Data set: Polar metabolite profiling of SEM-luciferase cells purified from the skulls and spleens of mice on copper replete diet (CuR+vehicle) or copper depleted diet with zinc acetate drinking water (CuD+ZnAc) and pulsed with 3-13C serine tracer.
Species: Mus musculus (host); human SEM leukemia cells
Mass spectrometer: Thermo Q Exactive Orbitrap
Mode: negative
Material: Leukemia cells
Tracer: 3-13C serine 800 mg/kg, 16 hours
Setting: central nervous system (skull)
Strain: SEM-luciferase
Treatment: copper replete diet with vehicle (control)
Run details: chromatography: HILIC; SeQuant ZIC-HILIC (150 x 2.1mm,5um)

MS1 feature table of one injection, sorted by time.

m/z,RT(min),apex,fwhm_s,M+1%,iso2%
474.088,6.43,5.2e5,20,-,-
159.078,6.43,5.0e5,15,-,-
226.040,6.43,4.7e5,21,-,-
265.149,6.43,4.5e5,59,-,-
151.994,6.43,2.9e5,10,-,-
125.007,6.43,2.8e5,25,-,-
387.020,6.43,2.6e5,8,-,-
313.034,6.43,2.2e5,11,-,-
324.067,6.45,1.6e6,18,23,-
305.052,6.45,1.0e6,41,-,-
283.069,6.45,6.1e5,16,-,-
287.965,6.45,5.7e5,13,-,-
196.062,6.45,5.1e5,17,-,-
139.004,6.45,4.6e5,22,-,-
220.120,6.45,3.5e5,20,-,-
112.041,6.45,2.4e5,20,-,-
293.177,6.47,1.6e6,74,-,-
170.994,6.47,1.1e6,15,-,-
225.041,6.47,6.3e5,36,-,-
327.191,6.47,2.6e5,18,-,-
340.205,6.49,1.1e6,69,-,-
257.031,6.49,9.8e5,22,-,-
575.109,6.49,6.4e5,11,-,-
459.060,6.49,3.3e5,13,-,-
205.072,6.49,3.2e5,8,-,-
342.046,6.49,1.8e5,8,-,-
146.083,6.51,5.3e5,31,-,-
369.100,6.51,4.4e5,13,-,-
101.036,6.51,2.2e5,9,-,-
260.049,6.53,6.9e5,23,-,-
125.900,6.53,6.0e5,6,-,-
222.099,6.53,5.7e5,18,-,-
367.008,6.53,4.8e5,34,-,-
848.608,6.53,3.8e5,54,-,-
821.579,6.53,3.7e5,46,-,-
587.997,6.53,3.2e5,7,-,-
143.072,6.53,2.9e5,52,-,-
295.886,6.54,2.4e6,57,-,-
135.046,6.54,1.5e6,38,-,-
131.035,6.54,9.1e5,22,-,-
256.237,6.54,9.0e5,64,-,-
151.997,6.54,7.2e5,9,-,-
162.041,6.54,6.8e5,66,-,-
364.055,6.54,5.1e5,34,-,-
505.066,6.54,5.1e5,16,-,-
405.050,6.54,4.3e5,16,-,-
425.059,6.54,4.2e5,17,-,-
451.092,6.54,3.9e5,21,-,-
153.992,6.54,3.6e5,18,-,-
171.103,6.54,3.4e5,38,-,-
102.028,6.54,2.4e5,15,-,-
334.999,6.54,2.4e5,10,-,-
191.057,6.54,2.3e5,8,-,-
389.055,6.54,1.7e5,13,-,-
409.045,6.56,2.8e6,5,-,-
172.958,6.56,1.3e6,5,-,-
331.049,6.56,1.1e6,17,-,-
408.061,6.56,8.4e5,6,-,-
408.048,6.56,7.3e5,5,-,-
229.036,6.56,6.3e5,14,-,-
227.202,6.56,5.6e5,66,-,-
523.077,6.56,4.9e5,25,-,-
584.979,6.56,4.2e5,16,-,-
257.995,6.56,4.1e5,6,-,-
189.052,6.56,3.0e5,25,-,-
556.072,6.56,2.9e5,9,-,-
300.018,6.56,2.8e5,17,-,-
154.004,6.56,2.8e5,14,-,-
159.067,6.56,2.5e5,24,-,-
154.985,6.56,2.5e5,17,-,-
393.069,6.56,2.4e5,12,-,-
151.040,6.56,2.3e5,11,-,-
112.004,6.56,2.3e5,8,-,-
297.884,6.58,2.0e6,57,-,-
123.902,6.58,1.7e6,60,-,-
165.020,6.58,6.5e5,64,-,-
291.009,6.58,6.1e5,15,-,-
244.008,6.58,4.8e5,14,-,-
183.013,6.58,4.7e5,70,-,-
325.999,6.58,4.7e5,16,-,-
80.012,6.58,4.0e5,32,-,-
127.898,6.58,3.9e5,14,-,-
245.039,6.58,3.1e5,11,-,-
132.031,6.58,2.7e5,32,-,-
351.143,6.58,2.7e5,13,-,-
191.011,6.58,1.7e5,10,-,-
405.086,6.60,9.1e5,15,-,-
152.981,6.60,7.3e5,39,-,-
145.051,6.60,3.7e5,26,-,-
849.612,6.60,2.5e5,11,-,-
84.009,6.60,2.5e5,16,-,-
253.094,6.62,6.6e5,23,-,-
386.036,6.62,3.2e5,20,-,-
185.046,6.62,2.4e5,8,-,-
847.596,6.62,2.3e5,33,-,-
185.083,6.62,1.9e5,10,-,-
135.946,6.64,2.2e6,69,-,-
382.064,6.64,7.3e5,28,-,-
331.068,6.64,5.8e5,22,-,-
125.900,6.64,5.4e5,9,-,-
391.090,6.64,4.5e5,29,-,-
136.994,6.64,3.8e5,44,-,-
404.046,6.64,2.8e5,17,-,-
129.031,6.64,2.6e5,11,-,-
108.004,6.64,2.5e5,14,-,-
245.115,6.64,2.3e5,9,-,-
419.085,6.64,1.9e5,13,-,-
111.020,6.66,2.8e6,16,-,-
383.116,6.66,2.5e6,18,22,-
248.974,6.66,2.4e6,162,-,-
100.004,6.66,1.3e6,74,-,-
191.040,6.66,8.8e5,37,-,-
151.997,6.66,8.4e5,14,-,-
361.079,6.66,7.0e5,29,-,-
249.062,6.66,6.6e5,45,-,-
390.050,6.66,4.1e5,35,-,-
294.180,6.66,3.3e5,43,-,-
578.933,6.66,2.9e5,10,-,-
144.007,6.66,2.6e5,15,-,-
134.895,6.66,2.0e5,8,-,-
379.071,6.68,9.7e5,17,-,-
100.986,6.68,9.6e5,59,-,-
394.945,6.68,5.0e5,8,-,-
243.063,6.68,4.6e5,21,-,-
131.018,6.68,4.4e5,29,-,-
379.090,6.68,3.2e5,24,-,-
247.995,6.68,3.0e5,20,-,-
870.592,6.68,2.5e5,10,-,-
173.094,6.70,1.1e6,16,-,-
367.053,6.70,3.5e5,15,-,-
171.067,6.70,2.7e5,16,-,-
103.004,6.72,3.6e6,6,-,-
455.082,6.72,5.5e5,16,-,-
377.060,6.72,5.2e5,15,-,-
91.030,6.72,2.9e5,21,-,-
167.014,6.72,2.8e5,12,-,-
377.074,6.72,2.2e5,20,-,-
359.050,6.74,2.4e6,12,15,-
381.033,6.74,5.6e5,59,-,-
299.881,6.74,4.6e5,52,-,-
383.102,6.74,4.1e5,8,-,-
389.074,6.74,3.2e5,15,-,-
118.015,6.74,2.7e5,22,-,-
319.031,6.74,2.4e5,9,-,-
175.062,6.74,2.3e5,16,-,-
378.074,6.74,2.3e5,10,-,-
187.062,6.74,2.1e5,14,-,-
373.079,6.74,2.0e5,12,-,-
189.004,6.76,1.8e6,18,-,-
133.015,6.76,1.1e6,73,-,-
173.082,6.76,9.0e5,17,-,-
395.065,6.76,6.7e5,15,-,-
164.039,6.76,6.7e5,13,-,-
562.996,6.76,6.0e5,15,-,-
226.182,6.76,4.1e5,47,-,-
161.046,6.76,3.1e5,40,-,-
125.002,6.76,3.1e5,32,-,-
212.018,6.76,2.8e5,30,-,-
82.030,6.76,2.6e5,13,-,-
397.081,6.76,2.5e5,12,-,-
136.864,6.76,1.9e5,12,-,-
297.245,6.77,3.5e5,36,-,-
267.073,6.77,2.9e5,14,-,-
292.001,6.77,2.8e5,12,-,-
351.075,6.79,1.7e6,10,-,-
168.019,6.79,6.4e5,16,-,-
125.900,6.79,6.1e5,10,-,-
201.052,6.79,5.0e5,14,-,-
215.034,6.79,4.5e5,21,-,-
350.079,6.79,4.3e5,12,-,-
458.025,6.79,4.1e5,10,-,-
357.033,6.79,3.1e5,8,-,-
495.081,6.79,2.3e5,8,-,-
91.022,6.79,2.3e5,13,-,-
157.087,6.79,2.2e5,26,-,-
433.081,6.81,9.3e5,22,-,-
277.038,6.81,5.9e5,38,-,-
382.552,6.81,4.0e5,12,-,-
287.981,6.81,4.0e5,43,-,-
169.029,6.81,3.4e5,10,-,-
101.036,6.81,2.8e5,13,-,-
98.490,6.81,2.8e5,8,-,-
432.084,6.81,2.7e5,7,-,-
116.072,6.83,3.5e6,23,-,-
367.070,6.83,3.2e6,14,13,-
349.015,6.83,1.3e6,18,-,-
258.024,6.83,1.1e6,15,-,-
449.076,6.83,5.0e5,18,-,-
86.025,6.83,4.9e5,60,-,-
185.007,6.83,4.0e5,11,-,-
100.012,6.83,2.8e5,21,-,-
323.080,6.85,1.1e6,23,-,-
134.048,6.85,7.4e5,45,-,-
353.037,6.85,5.8e5,26,-,-
846.594,6.85,4.8e5,59,-,-
163.062,6.85,4.5e5,67,-,-
383.066,6.85,3.9e5,36,-,-
311.979,6.85,3.7e5,12,-,-
81.046,6.85,3.0e5,14,-,-
78.959,6.85,3.0e5,5,-,-
151.982,6.85,2.2e5,17,-,-
331.055,6.87,1.8e6,15,-,-
413.073,6.87,1.6e6,13,15,-
254.698,6.87,1.5e6,16,50,-
437.072,6.87,9.0e5,20,-,-
305.025,6.87,6.1e5,17,-,-
369.086,6.87,5.7e5,14,-,-
272.023,6.87,5.3e5,13,-,-
485.021,6.87,4.1e5,14,-,-
379.032,6.87,3.8e5,13,-,-
607.996,6.87,3.7e5,26,-,-
476.011,6.87,3.5e5,6,-,-
125.007,6.87,2.6e5,12,-,-
288.999,6.89,3.8e6,33,-,-
267.026,6.89,1.5e6,21,-,-
135.024,6.89,1.1e6,12,-,-
366.074,6.89,8.2e5,17,-,-
163.032,6.89,7.6e5,15,-,-
369.015,6.89,6.7e5,13,-,-
163.018,6.89,5.1e5,6,-,-
198.987,6.89,4.8e5,74,-,-
108.992,6.89,3.9e5,39,-,-
403.030,6.89,3.6e5,18,-,-
373.064,6.89,3.5e5,28,-,-
160.062,6.89,3.4e5,16,-,-
303.060,6.89,2.8e5,9,-,-
201.114,6.89,2.5e5,8,-,-
403.557,6.91,3.8e6,18,46,-
381.050,6.91,2.8e6,18,13,-
336.063,6.91,2.4e6,23,-,-
365.055,6.91,1.9e6,26,17,-
362.043,6.91,1.7e6,31,-,-
808.125,6.91,1.5e6,17,50,-
396.972,6.91,1.5e6,9,-,-
536.048,6.91,1.4e6,11,-,-
563.044,6.91,1.2e6,16,31,-
291.054,6.91,1.1e6,14,-,-
641.020,6.91,9.9e5,16,-,-
403.063,6.91,9.2e5,16,-,-
138.969,6.91,8.3e5,16,-,-
154.964,6.91,7.0e5,21,-,-
380.066,6.91,5.5e5,13,-,-
457.053,6.91,4.6e5,9,-,-
503.006,6.91,3.6e5,18,-,-
351.056,6.91,2.2e5,8,-,-
339.075,6.93,3.9e6,17,14,-
338.974,6.93,1.5e6,21,-,-
491.095,6.93,1.3e6,13,-,-
336.329,6.93,1.2e6,56,-,-
338.079,6.93,1.2e6,14,-,-
185.969,6.93,1.2e6,17,-,-
349.040,6.93,9.7e5,23,-,-
435.056,6.93,4.7e5,12,-,-
529.000,6.93,4.4e5,12,-,-
363.095,6.93,4.0e5,56,-,-
606.975,6.93,3.9e5,11,-,-
281.250,6.93,3.8e5,52,-,-
342.981,6.93,3.3e5,15,-,-
187.023,6.93,2.5e5,8,-,-
308.068,6.95,3.0e6,31,-,-
263.059,6.95,1.9e6,26,-,-
249.043,6.95,7.6e5,26,-,-
95.980,6.95,6.9e5,54,-,-
513.077,6.95,6.2e5,8,-,-
244.028,6.95,5.2e5,21,-,-
293.070,6.95,4.3e5,24,-,-
585.026,6.95,4.0e5,10,-,-
481.024,6.95,3.2e5,15,-,-
509.019,6.95,2.7e5,9,-,-
431.059,6.97,1.1e6,12,-,-
284.269,6.97,6.0e5,67,-,-
96.978,6.97,5.9e5,59,-,-
299.063,6.97,5.7e5,15,-,-
74.007,6.97,5.4e5,9,-,-
307.068,6.97,4.6e5,18,-,-
376.051,6.97,4.3e5,23,-,-
128.010,6.97,3.6e5,20,-,-
495.082,6.97,3.5e5,16,-,-
331.030,6.97,3.2e5,22,-,-
157.012,6.99,1.5e6,16,-,-
341.020,6.99,8.7e5,25,-,-
163.033,6.99,7.3e5,6,-,-
184.962,6.99,6.7e5,17,-,-
313.024,6.99,4.4e5,24,-,-
337.332,6.99,4.2e5,32,-,-
171.007,7.00,5.0e5,26,-,-
134.988,7.00,4.2e5,28,-,-
315.034,7.00,3.8e5,17,-,-
135.039,7.00,2.8e5,14,-,-
155.035,7.00,2.5e5,6,-,-
327.058,7.02,3.4e6,36,-,-
76.970,7.02,8.0e5,56,-,-
129.056,7.02,3.6e5,10,-,-
80.012,7.02,3.3e5,10,-,-
261.982,7.02,3.0e5,16,-,-
130.999,7.02,2.9e5,20,-,-
127.898,7.02,2.6e5,8,-,-
476.011,7.02,2.4e5,14,-,-
112.988,7.04,2.2e6,14,-,-
205.160,7.04,1.1e6,63,-,-
137.941,7.04,9.9e5,66,-,-
108.000,7.04,6.1e5,17,-,-
135.037,7.04,5.9e5,25,-,-
125.901,7.04,5.6e5,15,-,-
135.072,7.04,4.8e5,30,-,-
348.056,7.04,4.3e5,23,-,-
136.994,7.04,3.5e5,12,-,-
151.997,7.04,3.3e5,10,-,-
321.065,7.04,3.1e5,22,-,-
377.036,7.04,2.9e5,22,-,-
297.244,7.04,2.7e5,8,-,-
309.074,7.04,2.7e5,9,-,-
157.087,7.04,2.5e5,18,-,-
80.965,7.06,2.2e6,61,-,-
365.994,7.06,1.7e6,26,19,-
163.019,7.06,7.0e5,13,-,-
252.056,7.06,3.6e5,10,-,-
366.972,7.06,3.5e5,54,-,-
329.074,7.06,3.3e5,16,-,-
170.995,7.06,3.3e5,20,-,-
82.030,7.06,3.1e5,7,-,-
135.020,7.06,2.4e5,17,-,-
241.218,7.06,2.3e5,12,-,-
135.025,7.08,1.4e6,20,-,-
182.076,7.08,5.8e5,14,-,-
171.103,7.08,3.3e5,16,-,-
171.067,7.08,3.0e5,17,-,-
132.031,7.08,2.5e5,9,-,-
148.044,7.08,2.5e5,8,-,-
128.983,7.10,9.7e5,26,-,-
324.067,7.10,3.7e5,12,-,-
101.036,7.10,3.1e5,12,-,-
101.061,7.12,3.3e5,16,-,-
134.989,7.12,3.0e5,8,-,-
324.099,7.12,2.9e5,8,-,-
125.025,7.14,3.3e5,16,-,-
379.090,7.14,3.2e5,9,-,-
311.979,7.14,3.1e5,10,-,-
353.091,7.16,8.9e5,15,-,-
325.096,7.16,8.5e5,15,-,-
153.020,7.16,5.0e5,22,-,-
342.981,7.16,2.6e5,7,-,-
166.055,7.18,1.5e6,23,-,-
192.989,7.18,1.4e6,14,-,-
136.004,7.18,5.7e5,10,-,-
361.041,7.18,3.4e5,7,-,-
96.961,7.18,2.5e5,9,-,-
239.004,7.18,2.5e5,8,-,-
290.993,7.20,1.1e6,16,-,-
199.806,7.20,9.5e5,17,-,-
347.955,7.20,6.1e5,14,-,-
330.062,7.20,6.0e5,22,-,-
247.995,7.20,4.8e5,12,-,-
156.002,7.20,4.7e5,44,-,-
222.982,7.20,4.1e5,10,-,-
146.083,7.20,3.9e5,13,-,-
664.122,7.20,3.8e5,16,-,-
237.125,7.20,3.3e5,20,-,-
157.037,7.22,3.2e6,18,-,-
353.055,7.22,2.4e6,35,-,-
380.066,7.22,1.0e6,3,-,-
220.984,7.22,8.8e5,11,-,-
189.022,7.22,6.9e5,6,-,-
170.010,7.22,4.6e5,106,-,-
135.971,7.22,3.5e5,14,-,-
581.001,7.22,3.4e5,8,-,-
381.087,7.22,3.0e5,12,-,-
298.988,7.23,1.7e6,11,-,-
194.986,7.23,6.7e5,8,-,-
352.059,7.23,5.9e5,38,-,-
114.031,7.23,4.0e5,16,-,-
145.051,7.23,3.9e5,25,-,-
332.077,7.23,3.2e5,9,-,-
213.982,7.25,2.5e6,83,-,-
135.025,7.25,1.1e6,16,-,-
421.077,7.25,9.7e5,20,-,-
100.988,7.25,3.1e5,10,-,-
98.967,7.27,4.0e6,9,-,-
217.049,7.27,2.0e6,20,-,-
219.046,7.27,9.0e5,16,-,-
232.984,7.27,8.7e5,13,-,-
134.865,7.29,1.9e6,25,-,-
185.010,7.29,1.1e6,22,-,-
229.977,7.29,8.7e5,95,-,-
305.016,7.29,7.6e5,16,-,-
172.831,7.29,7.3e5,15,-,-
320.094,7.29,4.3e5,16,-,-
344.032,7.29,3.5e5,7,-,-
161.027,7.29,2.8e5,8,-,-
317.033,7.31,1.4e6,21,-,-
341.074,7.31,9.6e5,9,-,-
391.068,7.31,5.3e5,18,-,-
174.830,7.31,5.1e5,7,-,-
257.031,7.31,4.0e5,28,-,-
405.009,7.31,3.5e5,23,-,-
250.030,7.31,3.4e5,11,-,-
154.994,7.31,2.5e5,8,-,-
158.994,7.33,1.3e6,21,-,-
303.003,7.33,1.3e6,15,-,-
195.811,7.33,1.2e6,15,-,-
